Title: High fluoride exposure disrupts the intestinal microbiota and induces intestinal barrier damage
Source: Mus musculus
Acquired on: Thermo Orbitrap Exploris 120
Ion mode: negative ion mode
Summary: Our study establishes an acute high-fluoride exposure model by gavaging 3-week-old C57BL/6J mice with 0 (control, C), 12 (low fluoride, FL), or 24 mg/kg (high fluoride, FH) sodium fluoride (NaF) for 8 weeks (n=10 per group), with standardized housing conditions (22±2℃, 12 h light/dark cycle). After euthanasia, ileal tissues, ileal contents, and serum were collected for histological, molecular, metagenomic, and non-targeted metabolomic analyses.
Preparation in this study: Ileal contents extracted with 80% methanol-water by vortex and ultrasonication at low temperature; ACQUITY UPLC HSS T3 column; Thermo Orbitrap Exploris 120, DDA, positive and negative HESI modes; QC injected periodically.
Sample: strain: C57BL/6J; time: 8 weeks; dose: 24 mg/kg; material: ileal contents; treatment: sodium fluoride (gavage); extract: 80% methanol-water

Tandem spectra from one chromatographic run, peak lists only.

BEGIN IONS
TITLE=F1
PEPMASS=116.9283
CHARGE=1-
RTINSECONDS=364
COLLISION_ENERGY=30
99.9256 1
116.9283 100
END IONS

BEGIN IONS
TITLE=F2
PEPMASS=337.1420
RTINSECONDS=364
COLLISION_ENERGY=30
144.9431 31
146.9391 56
162.0626 19
293.2479 100
END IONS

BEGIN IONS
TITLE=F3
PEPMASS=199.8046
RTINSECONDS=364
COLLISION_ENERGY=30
99.9254 1
162.8388 45
164.8358 39
199.8046 100
END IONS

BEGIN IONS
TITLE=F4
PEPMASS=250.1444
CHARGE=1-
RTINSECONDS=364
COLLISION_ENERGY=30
59.9846 1
136.8943 1
250.1444 100
END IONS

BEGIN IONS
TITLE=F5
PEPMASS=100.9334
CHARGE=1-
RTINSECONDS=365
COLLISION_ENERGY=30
99.9255 1
100.9334 100
END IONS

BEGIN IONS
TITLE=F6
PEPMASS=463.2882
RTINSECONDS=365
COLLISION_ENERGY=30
96.9600 17
152.9960 2
327.2296 1
405.2311 23
406.2337 1
419.2477 1
426.0296 3
427.0322 2
428.0281 3
463.2869 100
END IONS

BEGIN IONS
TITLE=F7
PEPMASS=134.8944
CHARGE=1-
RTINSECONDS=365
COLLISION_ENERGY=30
134.8677 2
134.8943 100
134.9216 1
END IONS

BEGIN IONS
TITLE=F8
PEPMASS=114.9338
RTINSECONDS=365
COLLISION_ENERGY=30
71.0138 1
97.9314 1
99.9258 6
114.9338 100
END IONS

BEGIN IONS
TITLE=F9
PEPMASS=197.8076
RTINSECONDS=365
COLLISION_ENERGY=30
160.8418 23
162.8388 62
197.8075 100
END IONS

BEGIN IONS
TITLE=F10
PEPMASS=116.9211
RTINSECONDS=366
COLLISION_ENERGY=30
99.9256 100
END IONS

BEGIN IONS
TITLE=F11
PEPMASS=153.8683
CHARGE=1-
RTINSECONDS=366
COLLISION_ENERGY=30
153.8351 1
153.8426 1
153.8682 100
153.8945 1
153.9012 1
END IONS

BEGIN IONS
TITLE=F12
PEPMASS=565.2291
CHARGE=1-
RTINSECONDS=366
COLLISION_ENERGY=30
100.9331 9
116.9283 32
162.8387 3
164.8951 4
180.8900 100
181.8896 2
196.8855 3
389.3049 2
485.2701 6
565.2278 7
END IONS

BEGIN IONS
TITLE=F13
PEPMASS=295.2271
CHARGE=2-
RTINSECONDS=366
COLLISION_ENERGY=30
100.9336 6
132.9003 5
134.8943 91
144.9238 5
183.9440 5
250.8401 5
276.8183 4
277.2153 11
295.2267 100
474.6358 4
END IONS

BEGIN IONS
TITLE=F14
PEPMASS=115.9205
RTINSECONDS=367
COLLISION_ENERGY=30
99.9256 4
115.9204 100
END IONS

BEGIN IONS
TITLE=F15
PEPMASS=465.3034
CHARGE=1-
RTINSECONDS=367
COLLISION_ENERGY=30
96.9599 8
465.3027 100
END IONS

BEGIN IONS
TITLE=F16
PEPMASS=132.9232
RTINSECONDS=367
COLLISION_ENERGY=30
100.9335 22
115.9205 100
116.9204 4
132.9231 41
END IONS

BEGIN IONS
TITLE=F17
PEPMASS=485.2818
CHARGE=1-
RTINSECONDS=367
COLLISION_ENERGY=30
53.9212 4
100.9334 2
116.9283 2
485.2809 100
END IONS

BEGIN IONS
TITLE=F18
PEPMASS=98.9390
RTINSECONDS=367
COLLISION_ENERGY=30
55.0188 1
98.9389 100
END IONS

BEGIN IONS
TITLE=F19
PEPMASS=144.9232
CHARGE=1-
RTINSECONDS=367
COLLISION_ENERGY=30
100.9334 100
101.9335 2
END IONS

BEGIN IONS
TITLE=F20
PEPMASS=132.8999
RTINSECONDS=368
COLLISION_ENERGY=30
100.9334 21
115.9205 100
116.9204 3
132.9001 38
END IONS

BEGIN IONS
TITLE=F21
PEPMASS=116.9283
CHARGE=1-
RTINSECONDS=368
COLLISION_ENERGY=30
99.9257 2
116.9283 100
END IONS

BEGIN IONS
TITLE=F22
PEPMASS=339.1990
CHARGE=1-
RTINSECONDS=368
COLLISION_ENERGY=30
50.9365 1
57.0152 1
102.9487 1
103.8848 1
146.9385 3
199.8512 1
295.2623 6
304.7601 1
339.1982 100
END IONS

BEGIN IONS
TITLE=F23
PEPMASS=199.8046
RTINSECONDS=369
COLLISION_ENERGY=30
99.9255 1
162.8388 45
164.8358 40
199.8046 100
END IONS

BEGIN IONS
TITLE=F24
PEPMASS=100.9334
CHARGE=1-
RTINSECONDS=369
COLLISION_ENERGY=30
99.9257 1
100.9334 100
END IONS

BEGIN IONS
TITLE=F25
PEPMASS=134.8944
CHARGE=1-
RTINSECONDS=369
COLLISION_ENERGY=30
134.8662 3
134.8944 100
134.9152 1
134.9217 1
END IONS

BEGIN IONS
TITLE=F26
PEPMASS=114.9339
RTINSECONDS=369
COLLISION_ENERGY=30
41.9985 1
97.9311 1
99.9256 5
114.9338 100
END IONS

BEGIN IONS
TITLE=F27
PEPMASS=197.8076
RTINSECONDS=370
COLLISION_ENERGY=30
160.8419 23
162.8388 62
197.8076 100
END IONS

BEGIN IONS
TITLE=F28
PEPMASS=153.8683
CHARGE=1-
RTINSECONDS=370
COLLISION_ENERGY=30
153.8354 1
153.8425 1
153.8682 100
153.8944 1
153.9013 1
END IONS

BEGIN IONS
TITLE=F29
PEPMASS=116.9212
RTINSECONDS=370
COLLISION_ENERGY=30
99.9256 100
END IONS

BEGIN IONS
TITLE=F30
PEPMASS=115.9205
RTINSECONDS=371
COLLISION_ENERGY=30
99.9256 3
115.9204 100
END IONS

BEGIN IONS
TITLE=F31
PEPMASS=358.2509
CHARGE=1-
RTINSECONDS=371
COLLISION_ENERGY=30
100.9337 100
144.9240 51
159.0476 39
199.8528 49
267.7855 82
END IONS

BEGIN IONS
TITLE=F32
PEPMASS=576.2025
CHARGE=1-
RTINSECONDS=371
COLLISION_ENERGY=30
78.9589 53
100.9335 34
236.9258 52
402.2404 54
467.1526 34
468.1600 67
485.1628 97
528.1815 28
540.1819 45
576.2025 100
END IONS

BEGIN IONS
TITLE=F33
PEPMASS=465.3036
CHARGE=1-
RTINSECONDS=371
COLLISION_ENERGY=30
96.9600 7
465.3028 100
END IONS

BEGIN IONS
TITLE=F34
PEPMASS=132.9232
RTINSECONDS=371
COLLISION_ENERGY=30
100.9334 23
115.9205 100
116.9204 3
132.9229 39
END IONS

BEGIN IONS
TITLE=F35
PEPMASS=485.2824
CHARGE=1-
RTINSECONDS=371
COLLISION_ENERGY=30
53.9212 4
100.9335 7
116.9284 7
125.8730 1
127.8698 2
162.8388 3
449.1361 1
485.2813 100
END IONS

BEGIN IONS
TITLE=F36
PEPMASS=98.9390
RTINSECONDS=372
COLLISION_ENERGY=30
97.9311 1
98.9067 1
98.9389 100
END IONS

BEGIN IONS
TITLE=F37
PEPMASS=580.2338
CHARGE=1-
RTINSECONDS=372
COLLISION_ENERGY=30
78.9589 24
141.9599 31
152.9955 100
178.8844 15
205.9295 14
283.2635 29
284.2679 14
504.1890 26
521.1909 21
545.2151 33
END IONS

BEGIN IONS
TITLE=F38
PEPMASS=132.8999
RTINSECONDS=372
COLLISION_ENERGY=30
100.9334 24
115.9205 100
116.9205 3
132.9000 71
END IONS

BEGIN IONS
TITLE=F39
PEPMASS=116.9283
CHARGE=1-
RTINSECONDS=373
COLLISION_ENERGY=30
99.9256 2
116.9283 100
END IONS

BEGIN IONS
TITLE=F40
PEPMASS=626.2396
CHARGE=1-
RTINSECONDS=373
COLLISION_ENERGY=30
100.9336 100
116.9286 25
144.9235 54
267.2320 30
324.2915 36
336.2874 27
367.2599 23
464.3128 24
536.2424 37
580.5319 95
END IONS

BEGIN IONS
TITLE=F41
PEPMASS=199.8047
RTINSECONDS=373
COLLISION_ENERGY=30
99.9257 2
162.8389 44
164.8358 42
199.8046 100
END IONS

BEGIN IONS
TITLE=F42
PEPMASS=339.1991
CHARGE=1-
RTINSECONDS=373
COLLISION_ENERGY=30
102.9484 1
146.9383 2
339.1985 100
END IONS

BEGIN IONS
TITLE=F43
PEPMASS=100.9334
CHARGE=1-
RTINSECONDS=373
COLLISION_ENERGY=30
99.9255 1
100.9334 100
END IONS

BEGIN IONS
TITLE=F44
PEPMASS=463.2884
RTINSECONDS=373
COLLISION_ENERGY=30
96.9600 19
152.9950 1
269.2449 1
269.3048 1
405.1635 2
405.2301 19
419.2485 1
463.2877 100
END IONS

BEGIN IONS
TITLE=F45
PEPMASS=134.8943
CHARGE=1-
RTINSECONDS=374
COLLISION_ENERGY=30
134.8678 2
134.8943 100
134.9215 1
END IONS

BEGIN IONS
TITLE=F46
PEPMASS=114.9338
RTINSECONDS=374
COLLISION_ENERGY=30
97.9314 1
99.9256 5
114.9339 100
END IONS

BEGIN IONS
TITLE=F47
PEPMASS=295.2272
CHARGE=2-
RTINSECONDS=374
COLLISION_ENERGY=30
64.2152 1
90.3778 1
134.8943 4
141.1285 3
155.1442 1
195.1389 1
249.2224 6
276.8196 2
277.2147 1
295.2272 100
END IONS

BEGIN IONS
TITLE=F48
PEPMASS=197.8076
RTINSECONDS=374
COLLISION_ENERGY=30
160.8418 23
162.8388 61
197.8076 100
END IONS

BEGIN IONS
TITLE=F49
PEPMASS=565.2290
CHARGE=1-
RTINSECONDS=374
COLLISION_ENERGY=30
100.9334 10
116.9283 33
164.8951 2
180.8901 100
181.8906 3
196.8839 3
283.2637 9
480.3070 2
485.2700 6
565.2298 7
END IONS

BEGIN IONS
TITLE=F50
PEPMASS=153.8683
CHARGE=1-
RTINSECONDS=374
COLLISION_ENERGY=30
153.8350 1
153.8682 100
153.9009 1
END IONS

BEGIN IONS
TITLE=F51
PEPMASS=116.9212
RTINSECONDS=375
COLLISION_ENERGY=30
99.9257 100
END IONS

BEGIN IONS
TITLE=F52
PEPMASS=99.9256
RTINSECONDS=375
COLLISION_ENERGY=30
83.9311 2
99.9256 100
END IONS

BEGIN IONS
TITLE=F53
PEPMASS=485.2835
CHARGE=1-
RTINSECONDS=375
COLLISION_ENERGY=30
53.9212 4
100.9335 13
116.9284 11
443.3663 1
485.2812 100
END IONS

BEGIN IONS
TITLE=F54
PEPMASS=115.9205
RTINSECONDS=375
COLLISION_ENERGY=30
99.9256 4
115.9204 100
END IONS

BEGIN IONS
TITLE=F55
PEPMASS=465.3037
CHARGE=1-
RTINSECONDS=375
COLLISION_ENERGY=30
96.9599 7
465.3027 100
END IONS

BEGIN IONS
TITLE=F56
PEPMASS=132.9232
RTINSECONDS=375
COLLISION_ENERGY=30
100.9334 23
115.9204 100
116.9205 4
132.9229 41
END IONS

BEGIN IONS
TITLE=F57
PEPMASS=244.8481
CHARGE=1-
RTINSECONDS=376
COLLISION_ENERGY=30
99.9256 92
171.8605 7
180.9881 9
200.8588 100
242.0550 6
END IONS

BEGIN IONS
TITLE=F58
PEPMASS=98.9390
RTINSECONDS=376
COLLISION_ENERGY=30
97.9311 1
98.9069 1
98.9389 100
98.9617 1
99.0089 1
END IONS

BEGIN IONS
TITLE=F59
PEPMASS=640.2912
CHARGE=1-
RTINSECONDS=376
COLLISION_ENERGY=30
116.9283 100
END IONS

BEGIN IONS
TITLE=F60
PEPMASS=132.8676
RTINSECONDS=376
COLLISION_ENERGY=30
100.9334 22
115.9205 100
132.8677 23
END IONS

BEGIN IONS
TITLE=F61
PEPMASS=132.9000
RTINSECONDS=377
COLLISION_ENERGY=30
100.9334 25
115.9205 100
116.9204 4
132.9000 72
END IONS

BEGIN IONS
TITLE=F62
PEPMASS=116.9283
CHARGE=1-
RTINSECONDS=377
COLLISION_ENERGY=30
99.9256 1
116.9283 100
END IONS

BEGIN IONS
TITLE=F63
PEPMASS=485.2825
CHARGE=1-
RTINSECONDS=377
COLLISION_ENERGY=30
53.9212 4
100.9333 13
116.9283 14
485.2812 100
END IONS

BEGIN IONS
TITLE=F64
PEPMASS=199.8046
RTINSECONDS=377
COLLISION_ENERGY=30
99.9257 2
162.8388 44
164.8358 41
199.8046 100
END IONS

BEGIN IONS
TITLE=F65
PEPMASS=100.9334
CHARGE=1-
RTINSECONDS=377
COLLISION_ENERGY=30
99.9255 1
100.9333 100
END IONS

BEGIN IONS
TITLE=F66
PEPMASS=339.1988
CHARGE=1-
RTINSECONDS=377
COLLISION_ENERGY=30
59.0136 1
146.9381 2
163.1119 2
188.7757 1
271.2268 3
339.1985 100
END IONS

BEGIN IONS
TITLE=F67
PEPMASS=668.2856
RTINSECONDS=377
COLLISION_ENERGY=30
100.9334 100
116.9283 5
144.9231 65
369.3358 2
564.2722 3
END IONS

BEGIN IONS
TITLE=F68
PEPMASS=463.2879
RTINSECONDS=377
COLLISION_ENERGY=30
96.9600 17
247.1474 1
405.2304 16
437.0451 1
450.5135 1
463.2870 100
END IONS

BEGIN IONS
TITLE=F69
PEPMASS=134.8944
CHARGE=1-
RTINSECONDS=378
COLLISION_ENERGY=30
134.8676 3
134.8943 100
134.9154 1
134.9214 1
END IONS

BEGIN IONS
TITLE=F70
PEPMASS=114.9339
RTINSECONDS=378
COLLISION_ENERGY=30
97.9312 1
99.9256 4
114.9338 100
END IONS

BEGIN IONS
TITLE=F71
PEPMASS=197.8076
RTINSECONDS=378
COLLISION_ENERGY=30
160.8418 23
162.8387 63
197.8075 100
END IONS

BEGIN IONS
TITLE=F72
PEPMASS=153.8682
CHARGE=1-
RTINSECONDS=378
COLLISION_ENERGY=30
153.8683 100
END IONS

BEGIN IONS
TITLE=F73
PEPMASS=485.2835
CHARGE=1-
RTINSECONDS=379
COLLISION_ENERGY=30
53.9212 4
87.0843 1
100.9334 20
116.9283 16
125.1557 1
179.1191 1
485.2815 100
END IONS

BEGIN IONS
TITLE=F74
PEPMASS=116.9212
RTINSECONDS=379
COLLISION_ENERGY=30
99.9257 100
END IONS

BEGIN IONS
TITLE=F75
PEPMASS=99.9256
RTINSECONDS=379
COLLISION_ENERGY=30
83.9308 3
99.9257 100
END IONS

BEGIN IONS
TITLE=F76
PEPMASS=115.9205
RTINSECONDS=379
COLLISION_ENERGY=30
99.9256 3
115.9204 100
END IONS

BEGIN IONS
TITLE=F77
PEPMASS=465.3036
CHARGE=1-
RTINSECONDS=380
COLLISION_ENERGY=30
96.9599 8
465.3027 100
END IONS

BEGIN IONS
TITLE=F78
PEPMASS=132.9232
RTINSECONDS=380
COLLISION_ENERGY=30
100.9334 22
115.9204 100
116.9205 3
132.9229 42
END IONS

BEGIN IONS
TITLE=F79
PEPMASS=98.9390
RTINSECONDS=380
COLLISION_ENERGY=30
97.9311 1
98.9067 1
98.9389 100
END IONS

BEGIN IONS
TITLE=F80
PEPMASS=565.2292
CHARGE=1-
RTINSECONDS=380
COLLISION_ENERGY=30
100.9335 7
116.9283 35
164.8944 3
180.8901 100
181.8903 4
196.8845 2
255.2318 2
283.2636 3
485.2719 5
565.2260 8
END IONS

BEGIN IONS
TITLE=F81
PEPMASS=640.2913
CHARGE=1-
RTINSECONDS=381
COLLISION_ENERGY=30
116.9283 100
END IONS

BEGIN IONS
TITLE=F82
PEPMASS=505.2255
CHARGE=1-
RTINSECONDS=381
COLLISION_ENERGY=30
78.9590 4
80.9653 5
116.9281 7
135.9033 4
152.9962 7
309.2793 4
443.2240 11
469.2029 6
487.2146 100
505.2240 25
END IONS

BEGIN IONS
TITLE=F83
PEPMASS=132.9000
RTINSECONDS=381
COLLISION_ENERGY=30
100.9334 23
115.9205 100
116.9205 3
132.9000 70
END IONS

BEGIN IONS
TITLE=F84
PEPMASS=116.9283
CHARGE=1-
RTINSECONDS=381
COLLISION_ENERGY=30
99.9256 2
116.9283 100
END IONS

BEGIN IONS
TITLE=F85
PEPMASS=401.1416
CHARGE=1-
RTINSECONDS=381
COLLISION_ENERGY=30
84.9386 9
99.9256 100
100.9334 66
116.9284 53
126.9489 9
127.9572 8
128.9651 7
365.1196 12
383.1323 7
401.1400 26
END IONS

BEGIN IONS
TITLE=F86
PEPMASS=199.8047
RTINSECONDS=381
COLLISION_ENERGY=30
99.9256 3
162.8388 45
164.8358 40
199.8046 100
END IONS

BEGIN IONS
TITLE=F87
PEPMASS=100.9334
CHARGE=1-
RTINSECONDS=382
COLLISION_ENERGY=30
99.9258 1
100.9334 100
END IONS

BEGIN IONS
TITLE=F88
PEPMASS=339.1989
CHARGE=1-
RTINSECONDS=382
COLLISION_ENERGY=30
163.1121 2
179.0786 1
339.1980 100
END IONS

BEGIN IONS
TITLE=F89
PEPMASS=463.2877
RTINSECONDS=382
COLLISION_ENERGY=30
96.9601 18
152.9958 1
160.8419 5
162.8391 10
209.8517 1
271.6982 1
402.2117 1
405.2309 9
463.2880 100
END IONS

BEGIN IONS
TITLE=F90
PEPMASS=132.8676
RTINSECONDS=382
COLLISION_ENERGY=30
100.9334 22
115.9204 100
132.8677 27
END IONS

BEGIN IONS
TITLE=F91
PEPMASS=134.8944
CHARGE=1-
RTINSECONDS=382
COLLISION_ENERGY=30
134.8676 2
134.8943 100
134.9217 1
END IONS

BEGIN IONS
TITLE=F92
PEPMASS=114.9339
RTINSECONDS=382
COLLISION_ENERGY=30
97.9316 1
99.9256 4
114.9338 100
END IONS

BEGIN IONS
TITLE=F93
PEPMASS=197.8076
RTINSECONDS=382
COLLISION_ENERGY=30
160.8419 23
162.8388 62
197.8076 100
END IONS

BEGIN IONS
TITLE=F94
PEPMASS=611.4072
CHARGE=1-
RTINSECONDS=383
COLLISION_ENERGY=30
100.9333 25
116.9282 29
200.8595 31
297.2431 80
308.2973 28
313.2389 100
465.3006 84
564.5299 53
565.5364 31
611.4163 36
END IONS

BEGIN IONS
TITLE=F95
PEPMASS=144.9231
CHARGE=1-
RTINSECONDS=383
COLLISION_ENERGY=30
100.9334 100
END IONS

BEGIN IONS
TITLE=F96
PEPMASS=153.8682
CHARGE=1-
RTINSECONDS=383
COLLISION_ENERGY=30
46.9453 1
132.8490 1
153.8683 100
END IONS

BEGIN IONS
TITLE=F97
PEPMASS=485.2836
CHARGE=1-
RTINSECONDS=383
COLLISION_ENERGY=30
53.9212 4
89.9711 1
100.9334 15
116.9284 12
176.0548 1
485.2814 100
END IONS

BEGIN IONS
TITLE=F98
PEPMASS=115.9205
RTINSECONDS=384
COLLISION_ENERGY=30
99.9256 4
115.9204 100
END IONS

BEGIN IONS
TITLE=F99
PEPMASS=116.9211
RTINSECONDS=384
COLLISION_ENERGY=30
99.9256 100
END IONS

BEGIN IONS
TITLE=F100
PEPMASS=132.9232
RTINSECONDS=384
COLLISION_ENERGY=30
100.9334 23
115.9205 100
116.9204 3
132.9229 41
END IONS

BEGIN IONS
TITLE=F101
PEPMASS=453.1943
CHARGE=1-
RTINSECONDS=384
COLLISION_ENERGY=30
71.0137 9
100.9334 85
110.9542 6
116.9283 79
154.9439 80
172.9544 100
279.2323 8
363.1631 6
379.1587 5
407.2784 7
END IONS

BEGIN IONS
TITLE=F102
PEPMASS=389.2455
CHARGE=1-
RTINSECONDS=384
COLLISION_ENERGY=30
277.8274 54
359.2949 100
371.2933 97
389.2509 87
END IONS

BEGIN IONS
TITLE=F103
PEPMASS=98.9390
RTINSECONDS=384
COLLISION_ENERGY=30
97.9313 1
98.9389 100
END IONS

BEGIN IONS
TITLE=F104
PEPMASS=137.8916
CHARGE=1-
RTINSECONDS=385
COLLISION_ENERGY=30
93.0340 1
137.8915 100
END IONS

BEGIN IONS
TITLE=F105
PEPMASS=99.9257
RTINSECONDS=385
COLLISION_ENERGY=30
83.9309 3
99.9256 100
END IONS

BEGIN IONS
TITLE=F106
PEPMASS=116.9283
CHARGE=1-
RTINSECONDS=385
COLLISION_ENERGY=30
99.9256 2
116.9283 100
END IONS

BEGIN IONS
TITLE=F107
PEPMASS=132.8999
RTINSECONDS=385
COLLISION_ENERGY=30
100.9334 22
115.9205 100
116.9203 3
132.9000 61
END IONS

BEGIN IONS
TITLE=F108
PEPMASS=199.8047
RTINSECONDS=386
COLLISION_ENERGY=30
99.9256 3
162.8388 47
164.8358 41
199.8046 100
END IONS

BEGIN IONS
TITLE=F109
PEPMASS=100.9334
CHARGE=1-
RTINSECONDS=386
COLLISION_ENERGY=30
99.9257 1
100.9334 100
END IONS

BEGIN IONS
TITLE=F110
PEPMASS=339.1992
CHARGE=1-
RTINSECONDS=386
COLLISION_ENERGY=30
71.8800 1
163.1119 1
271.2266 1
292.1559 1
339.1983 100
END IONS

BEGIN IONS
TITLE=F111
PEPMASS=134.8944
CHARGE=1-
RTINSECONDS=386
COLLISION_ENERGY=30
134.8677 3
134.8943 100
134.9216 1
END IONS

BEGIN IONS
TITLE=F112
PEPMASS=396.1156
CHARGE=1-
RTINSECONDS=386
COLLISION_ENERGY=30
99.9258 13
103.9124 30
116.9290 2
118.8995 100
119.9075 14
130.0877 2
135.9021 16
152.9957 3
360.1389 53
396.1154 50
END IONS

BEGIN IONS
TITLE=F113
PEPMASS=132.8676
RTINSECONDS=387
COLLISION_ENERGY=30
100.9334 22
115.9204 100
132.8676 21
END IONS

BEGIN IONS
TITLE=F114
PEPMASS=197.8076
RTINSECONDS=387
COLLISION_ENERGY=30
160.8418 25
162.8388 68
197.8076 100
END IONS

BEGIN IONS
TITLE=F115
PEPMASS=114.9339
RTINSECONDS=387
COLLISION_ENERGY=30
71.0138 1
97.9313 2
99.9256 5
114.9338 100
END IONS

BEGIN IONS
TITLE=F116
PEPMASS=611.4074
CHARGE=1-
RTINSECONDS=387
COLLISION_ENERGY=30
295.2270 20
296.2314 21
308.2946 8
313.2374 98
314.2412 100
315.2431 20
465.3028 17
540.1611 31
564.5351 19
565.5402 13
END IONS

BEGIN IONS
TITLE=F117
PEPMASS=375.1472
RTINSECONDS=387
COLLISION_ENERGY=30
82.9441 15
97.9313 55
98.9391 36
114.9340 100
164.0709 14
295.2281 14
313.1457 17
339.1248 21
357.1344 16
375.1431 85
END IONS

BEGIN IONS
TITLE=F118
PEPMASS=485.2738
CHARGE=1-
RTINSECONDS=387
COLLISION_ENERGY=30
53.9212 42
58.9293 6
100.9333 100
116.9283 92
230.7844 6
END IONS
